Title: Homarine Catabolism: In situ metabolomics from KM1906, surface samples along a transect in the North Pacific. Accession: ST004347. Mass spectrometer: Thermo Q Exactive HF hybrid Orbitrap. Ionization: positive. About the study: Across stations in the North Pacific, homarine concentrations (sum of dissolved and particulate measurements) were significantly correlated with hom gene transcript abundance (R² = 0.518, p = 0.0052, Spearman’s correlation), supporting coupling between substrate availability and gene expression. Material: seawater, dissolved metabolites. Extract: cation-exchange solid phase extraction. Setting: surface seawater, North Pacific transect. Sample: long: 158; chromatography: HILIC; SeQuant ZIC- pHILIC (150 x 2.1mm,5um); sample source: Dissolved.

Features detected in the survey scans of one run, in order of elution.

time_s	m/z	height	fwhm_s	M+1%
421	170.118	1.9e4	75	-
421	140.082	1.6e4	10	-
422	233.090	2.9e4	15	-
423	208.181	2.4e4	47	-
423	149.014	1.9e4	6	-
423	180.045	1.8e4	37	-
424	482.405	1.7e4	10	-
424	334.311	1.7e4	35	-
424	601.898	1.6e4	25	-
424	280.164	1.5e4	12	-
425	155.090	2.2e4	18	-
425	186.185	2.1e4	16	-
425	113.060	1.8e4	7	-
425	164.057	1.6e4	13	-
426	118.080	7.9e4	29	-
426	157.097	5.1e4	22	-
426	216.067	2.4e4	54	-
426	286.212	2.1e4	9	-
426	288.011	2.1e4	21	-
426	156.102	1.9e4	25	-
426	139.112	1.8e4	20	-
426	168.065	1.7e4	12	-
426	99.025	1.7e4	7	-
427	212.074	8.6e4	33	-
427	139.030	8.0e4	19	-
427	112.051	6.7e4	35	-
427	209.043	5.3e4	19	-
427	457.069	4.6e4	30	-
427	111.067	3.5e4	33	-
427	98.090	3.3e4	7	-
427	113.071	3.2e4	9	-
427	174.113	2.7e4	47	-
427	150.128	2.1e4	12	-
427	194.998	1.8e4	9	-
427	105.070	1.8e4	6	-
427	222.112	1.5e4	5	-
428	96.045	8.4e4	16	-
428	85.051	8.1e4	7	-
428	69.045	6.7e4	7	-
428	96.056	6.7e4	12	-
428	120.056	6.2e4	8	-
428	84.056	4.7e4	19	-
428	107.061	3.8e4	8	-
428	123.056	3.8e4	20	-
428	147.080	3.1e4	21	-
428	158.081	2.7e4	26	-
428	120.081	2.4e4	13	-
428	77.039	2.2e4	26	-
428	108.045	2.1e4	6	-
428	128.144	2.1e4	12	-
428	160.023	2.0e4	8	-
428	199.049	2.0e4	23	-
428	196.080	1.7e4	9	-
428	84.045	1.7e4	6	-
429	116.052	6.2e4	20	-
429	126.066	2.9e4	21	-
429	106.066	2.2e4	12	-
429	114.105	2.1e4	11	-
429	399.891	2.0e4	22	-
429	117.103	2.0e4	65	-
429	74.088	1.7e4	22	-
429	176.092	1.5e4	14	-
429	261.955	1.5e4	27	-
429	129.139	1.5e4	13	-
430	68.050	2.2e4	47	-
430	445.165	1.7e4	12	-
430	192.138	1.6e4	11	-
430	138.091	1.6e4	18	-
431	138.066	3.9e4	18	-
431	127.087	3.6e4	38	-
431	188.948	2.0e4	15	-
431	200.968	2.0e4	8	-
431	199.054	2.0e4	18	-
431	101.116	1.6e4	7	-
432	86.097	5.3e4	24	-
432	98.091	5.0e4	11	-
432	112.087	4.4e4	50	-
432	172.097	4.1e4	41	-
432	91.051	3.3e4	23	-
432	198.149	2.8e4	19	-
432	178.123	2.6e4	60	-
432	128.071	2.3e4	10	-
432	136.112	2.2e4	10	-
432	129.102	2.2e4	71	-
432	110.060	2.0e4	82	-
432	122.060	1.8e4	85	-
432	121.040	1.7e4	5	-
432	278.212	1.6e4	7	-
432	262.125	1.5e4	8	-
432	153.091	3.6e4	7	-
432	108.927	3.0e4	5	-
432	127.075	2.4e4	19	-
432	128.107	2.4e4	48	-
432	98.061	2.1e4	37	-
432	318.028	2.1e4	7	-
433	123.117	2.9e4	44	-
433	114.128	1.5e4	9	-
434	206.140	4.0e4	34	-
434	167.107	3.7e4	37	-
434	154.086	2.6e4	68	-
